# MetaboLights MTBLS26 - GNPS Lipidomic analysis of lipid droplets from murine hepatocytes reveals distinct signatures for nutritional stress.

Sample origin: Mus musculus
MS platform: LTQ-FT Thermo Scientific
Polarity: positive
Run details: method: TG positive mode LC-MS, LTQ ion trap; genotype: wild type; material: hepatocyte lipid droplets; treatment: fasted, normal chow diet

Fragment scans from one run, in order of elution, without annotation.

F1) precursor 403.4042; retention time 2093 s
strong (>30%): 334.928 385.189 328.870
medium (5-30%): 250.932 343.237 356.866 277.019 368.387 386.379 175.173

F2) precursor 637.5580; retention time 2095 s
strong (>30%): 602.563 592.417 620.536
medium (5-30%): 462.991 590.741 478.006 474.127 337.055 339.220 492.679

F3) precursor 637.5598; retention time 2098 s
strong (>30%): 620.436 602.496
medium (5-30%): 568.586 578.856 340.274 339.141 355.410 431.142 564.091 365.909

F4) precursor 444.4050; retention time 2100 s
strong (>30%): 427.075 399.178
medium (5-30%): 409.295 426.064 283.906 376.764 375.925 231.149 384.221 408.491
